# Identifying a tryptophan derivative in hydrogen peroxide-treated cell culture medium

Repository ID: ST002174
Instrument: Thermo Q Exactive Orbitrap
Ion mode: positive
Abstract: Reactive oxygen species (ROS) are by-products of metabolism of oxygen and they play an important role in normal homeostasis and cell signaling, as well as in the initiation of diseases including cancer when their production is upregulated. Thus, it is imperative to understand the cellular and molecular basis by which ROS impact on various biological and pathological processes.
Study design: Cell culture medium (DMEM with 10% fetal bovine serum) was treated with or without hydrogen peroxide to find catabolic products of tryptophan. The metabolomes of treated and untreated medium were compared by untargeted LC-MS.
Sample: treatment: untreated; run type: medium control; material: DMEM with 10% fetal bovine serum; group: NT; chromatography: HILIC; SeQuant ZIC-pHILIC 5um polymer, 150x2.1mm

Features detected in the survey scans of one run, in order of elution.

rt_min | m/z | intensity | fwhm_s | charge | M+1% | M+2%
2.65 | 722.510 | 1.6e5 | 16 | - | - | -
2.65 | 468.440 | 1.5e5 | 14 | - | - | -
2.65 | 362.297 | 1.4e5 | 15 | 2 | 56 | -
2.65 | 480.156 | 1.4e5 | 12 | - | - | -
2.65 | 340.356 | 1.4e5 | 18 | - | - | -
2.65 | 270.195 | 1.4e5 | 12 | - | - | -
2.65 | 419.314 | 1.4e5 | 30 | - | - | -
2.65 | 263.684 | 1.3e5 | 17 | - | - | -
2.65 | 778.537 | 1.2e5 | 17 | - | - | -
2.65 | 398.304 | 1.2e5 | 14 | - | - | -
2.65 | 465.440 | 1.2e5 | 13 | - | - | -
2.65 | 94.921 | 1.1e5 | 10 | - | - | -
2.65 | 429.371 | 1.1e5 | 17 | - | - | -
2.65 | 794.567 | 1.0e5 | 14 | - | - | -
2.65 | 371.100 | 9.2e4 | 15 | - | - | -
2.65 | 690.506 | 8.2e4 | 17 | - | - | -
2.68 | 387.278 | 4.7e5 | 17 | - | - | -
2.68 | 409.378 | 3.7e5 | 12 | - | - | -
2.68 | 129.055 | 3.6e5 | 23 | - | - | -
2.68 | 440.408 | 3.1e5 | 13 | - | - | -
2.68 | 256.850 | 3.0e5 | 17 | 3 | 48 | -
2.68 | 111.044 | 2.6e5 | 21 | - | - | -
2.68 | 241.179 | 1.9e5 | 21 | - | - | -
2.68 | 477.295 | 1.8e5 | 24 | - | - | -
2.68 | 544.367 | 1.5e5 | 18 | - | - | -
2.68 | 389.110 | 1.3e5 | 16 | - | - | -
2.68 | 355.382 | 1.3e5 | 12 | - | - | -
2.68 | 796.582 | 1.2e5 | 19 | - | - | -
2.68 | 297.082 | 8.3e4 | 13 | - | - | -
2.68 | 92.953 | 7.4e4 | 10 | - | - | -
2.68 | 480.335 | 7.2e4 | 10 | - | - | -
2.72 | 756.553 | 4.4e5 | 27 | 1 | 65 | -
2.72 | 397.378 | 3.8e5 | 17 | - | - | -
2.72 | 371.187 | 3.8e5 | 12 | 1 | 24 | -
2.72 | 384.771 | 3.6e5 | 21 | 2 | 46 | -
2.72 | 388.204 | 2.8e5 | 12 | - | - | -
2.72 | 773.589 | 2.7e5 | 24 | - | - | -
2.72 | 452.321 | 2.6e5 | 15 | - | - | -
2.72 | 402.335 | 1.7e5 | 14 | - | - | -
2.72 | 398.325 | 1.5e5 | 17 | - | - | -
2.72 | 420.331 | 1.5e5 | 13 | - | - | -
2.72 | 424.341 | 1.4e5 | 12 | - | - | -
2.72 | 404.336 | 1.4e5 | 13 | - | - | -
2.72 | 452.393 | 1.3e5 | 13 | - | - | -
2.72 | 352.356 | 1.3e5 | 15 | - | - | -
2.72 | 702.506 | 1.3e5 | 23 | - | - | -
2.72 | 387.309 | 1.2e5 | 17 | - | - | -
2.72 | 676.490 | 1.2e5 | 16 | - | - | -
2.72 | 728.521 | 1.2e5 | 19 | - | - | -
2.72 | 726.543 | 1.1e5 | 26 | - | - | -
2.72 | 272.687 | 1.0e5 | 14 | - | - | -
2.72 | 173.132 | 8.9e4 | 13 | - | - | -
2.72 | 536.164 | 8.8e4 | 20 | - | - | -
2.72 | 688.526 | 7.8e4 | 15 | - | - | -
2.75 | 244.190 | 4.5e5 | 21 | - | - | -
2.75 | 327.271 | 3.2e5 | 17 | - | - | -
2.75 | 422.325 | 2.8e5 | 17 | - | - | -
2.75 | 209.153 | 2.0e5 | 33 | - | - | -
2.75 | 384.252 | 1.8e5 | 15 | - | - | -
2.75 | 451.388 | 1.6e5 | 18 | - | - | -
2.75 | 565.314 | 1.6e5 | 13 | - | - | -
2.75 | 382.309 | 1.4e5 | 13 | - | - | -
2.75 | 377.261 | 1.4e5 | 19 | - | - | -
2.75 | 424.362 | 1.3e5 | 19 | - | - | -
2.75 | 264.672 | 1.3e5 | 9 | - | - | -
2.75 | 338.453 | 1.2e5 | 13 | - | - | -
2.75 | 369.299 | 1.2e5 | 10 | - | - | -
2.75 | 482.404 | 1.2e5 | 13 | - | - | -
2.75 | 386.340 | 1.2e5 | 12 | - | - | -
2.75 | 330.327 | 1.2e5 | 18 | - | - | -
2.75 | 512.414 | 1.1e5 | 13 | - | - | -
2.75 | 716.522 | 1.1e5 | 24 | - | - | -
2.75 | 341.315 | 1.1e5 | 13 | - | - | -
2.75 | 324.289 | 1.1e5 | 15 | - | - | -
2.75 | 406.242 | 1.1e5 | 15 | - | - | -
2.75 | 88.562 | 1.0e5 | 8 | - | - | -
2.75 | 429.289 | 8.7e4 | 11 | - | - | -
2.75 | 705.580 | 8.3e4 | 34 | - | - | -
2.78 | 320.257 | 4.6e5 | 17 | 1 | 28 | -
2.78 | 299.257 | 3.5e5 | 17 | - | - | -
2.78 | 279.158 | 2.6e5 | 21 | - | - | -
2.78 | 340.284 | 2.4e5 | 19 | - | - | -
2.78 | 294.278 | 2.0e5 | 17 | - | - | -
2.78 | 316.284 | 1.8e5 | 18 | - | - | -
2.78 | 174.086 | 1.8e5 | 19 | - | - | -
2.78 | 350.325 | 1.4e5 | 18 | - | - | -
2.78 | 468.388 | 1.2e5 | 15 | - | - | -
2.78 | 184.073 | 1.0e5 | 26 | - | - | -
2.78 | 358.309 | 1.0e5 | 9 | - | - | -
2.78 | 392.344 | 9.5e4 | 18 | - | - | -
2.78 | 550.232 | 8.6e4 | 7 | - | - | -
2.78 | 418.242 | 8.6e4 | 9 | - | - | -
2.81 | 307.189 | 4.4e5 | 13 | - | - | -
2.81 | 293.190 | 4.3e5 | 17 | 2 | 33 | -
2.81 | 466.174 | 4.0e5 | 19 | - | - | -
2.81 | 436.398 | 3.9e5 | 22 | - | - | -
2.81 | 298.310 | 3.5e5 | 21 | - | - | -
2.81 | 420.310 | 3.5e5 | 19 | - | - | -
2.81 | 449.264 | 3.4e5 | 25 | - | - | -
2.81 | 405.289 | 3.0e5 | 21 | 1 | 32 | -
2.81 | 147.065 | 2.7e5 | 23 | - | - | -
2.81 | 379.283 | 2.6e5 | 21 | - | - | -
2.81 | 417.356 | 2.3e5 | 19 | - | - | -
2.81 | 318.190 | 2.2e5 | 15 | - | - | -
2.81 | 380.336 | 2.0e5 | 18 | - | - | -
2.81 | 296.294 | 1.9e5 | 19 | - | - | -
2.81 | 374.325 | 1.8e5 | 21 | - | - | -
2.81 | 558.420 | 1.5e5 | 17 | - | - | -
2.81 | 336.310 | 1.5e5 | 13 | - | - | -
2.81 | 368.153 | 1.5e5 | 17 | - | - | -
2.81 | 360.346 | 1.4e5 | 21 | - | - | -
2.81 | 675.542 | 1.4e5 | 28 | - | - | -
2.81 | 449.148 | 1.4e5 | 7 | - | - | -
2.81 | 406.352 | 1.3e5 | 15 | - | - | -
2.81 | 223.063 | 1.3e5 | 21 | - | - | -
2.81 | 252.672 | 1.2e5 | 15 | - | - | -
2.81 | 315.173 | 1.2e5 | 16 | - | - | -
2.81 | 419.372 | 1.2e5 | 19 | - | - | -
2.81 | 325.200 | 1.2e5 | 21 | - | - | -
2.81 | 357.299 | 1.1e5 | 17 | - | - | -
2.81 | 301.215 | 1.0e5 | 13 | - | - | -
2.81 | 249.111 | 1.0e5 | 16 | - | - | -
2.81 | 354.263 | 1.0e5 | 11 | - | - | -
2.81 | 616.461 | 1.0e5 | 11 | - | - | -
2.81 | 446.315 | 1.0e5 | 12 | - | - | -
2.81 | 342.299 | 9.8e4 | 15 | - | - | -
2.81 | 438.378 | 9.7e4 | 15 | - | - | -
2.81 | 478.299 | 9.5e4 | 13 | - | - | -
2.81 | 343.294 | 9.0e4 | 7 | - | - | -
2.84 | 279.231 | 4.6e5 | 15 | 1 | 18 | -
2.84 | 298.273 | 4.3e5 | 16 | 1 | 24 | -
2.84 | 314.304 | 3.5e5 | 18 | - | - | -
2.84 | 701.558 | 3.0e5 | 32 | 1 | 48 | -
2.84 | 271.226 | 2.9e5 | 15 | - | - | -
2.84 | 500.378 | 2.8e5 | 17 | - | - | -
2.84 | 295.226 | 2.7e5 | 18 | - | - | -
2.84 | 286.237 | 2.7e5 | 16 | - | - | -
2.84 | 327.007 | 2.7e5 | 16 | - | - | -
2.84 | 355.367 | 2.5e5 | 24 | - | - | -
2.84 | 413.175 | 2.5e5 | 14 | - | - | -
2.84 | 330.263 | 2.4e5 | 15 | - | - | -
2.84 | 326.211 | 2.4e5 | 15 | - | - | -
2.84 | 329.004 | 2.4e5 | 16 | - | - | -
2.84 | 416.227 | 2.3e5 | 13 | - | - | -
2.84 | 277.179 | 2.3e5 | 15 | - | - | -
2.84 | 221.117 | 2.2e5 | 19 | - | - | -
2.84 | 401.340 | 1.9e5 | 23 | - | - | -
2.84 | 237.111 | 1.8e5 | 15 | - | - | -
2.84 | 174.169 | 1.7e5 | 21 | - | - | -
2.84 | 273.148 | 1.6e5 | 15 | - | - | -
2.84 | 346.273 | 1.5e5 | 13 | - | - | -
2.84 | 312.231 | 1.4e5 | 16 | - | - | -
2.84 | 303.231 | 1.4e5 | 18 | - | - | -
2.84 | 304.262 | 1.4e5 | 23 | - | - | -
2.84 | 359.163 | 1.3e5 | 13 | - | - | -
2.84 | 327.231 | 1.3e5 | 11 | - | - | -
2.84 | 394.351 | 1.3e5 | 19 | - | - | -
2.84 | 430.284 | 1.3e5 | 17 | - | - | -
2.84 | 276.216 | 1.2e5 | 9 | - | - | -
2.84 | 134.096 | 1.2e5 | 15 | - | - | -
2.84 | 311.163 | 1.1e5 | 13 | - | - | -
2.84 | 319.226 | 1.1e5 | 23 | - | - | -
2.84 | 263.236 | 1.0e5 | 11 | - | - | -
2.84 | 253.215 | 1.0e5 | 7 | - | - | -
2.84 | 349.226 | 9.6e4 | 11 | - | - | -
2.84 | 96.808 | 9.1e4 | 7 | - | - | -
2.84 | 161.096 | 9.0e4 | 11 | - | - | -
2.84 | 292.263 | 7.8e4 | 7 | - | - | -
2.87 | 391.340 | 4.4e5 | 21 | - | - | -
2.87 | 294.206 | 3.8e5 | 22 | - | - | -
2.87 | 91.055 | 3.0e5 | 19 | - | - | -
2.87 | 328.247 | 2.7e5 | 16 | - | - | -
2.87 | 277.711 | 2.6e5 | 17 | - | - | -
2.87 | 190.049 | 2.4e5 | 13 | - | - | -
2.87 | 178.112 | 2.4e5 | 20 | - | - | -
2.87 | 297.242 | 2.3e5 | 15 | - | - | -
2.87 | 246.152 | 2.2e5 | 11 | - | - | -
2.87 | 295.190 | 1.7e5 | 16 | - | - | -
2.87 | 324.179 | 1.7e5 | 13 | - | - | -
2.87 | 286.273 | 1.6e5 | 17 | - | - | -
2.87 | 369.169 | 1.6e5 | 14 | - | - | -
2.87 | 277.215 | 1.6e5 | 15 | - | - | -
2.87 | 191.143 | 1.4e5 | 21 | - | - | -
2.87 | 387.318 | 1.4e5 | 14 | - | - | -
2.87 | 281.247 | 1.2e5 | 11 | - | - | -
2.87 | 294.242 | 1.2e5 | 17 | - | - | -
2.87 | 300.383 | 1.2e5 | 16 | - | - | -
2.87 | 507.183 | 1.2e5 | 10 | - | - | -
2.87 | 296.258 | 1.1e5 | 17 | - | - | -
2.87 | 314.247 | 1.1e5 | 20 | - | - | -
2.87 | 485.358 | 9.4e4 | 14 | - | - | -
2.87 | 332.279 | 9.3e4 | 13 | - | - | -
2.87 | 394.146 | 9.3e4 | 11 | - | - | -
2.87 | 267.195 | 8.9e4 | 9 | - | - | -
2.87 | 315.252 | 8.9e4 | 14 | - | - | -
2.90 | 118.065 | 3.9e5 | 19 | - | - | -
2.90 | 307.153 | 2.9e5 | 13 | - | - | -
2.90 | 270.184 | 2.2e5 | 17 | - | - | -
2.90 | 239.127 | 1.9e5 | 19 | - | - | -
2.90 | 448.217 | 1.9e5 | 188 | - | - | -
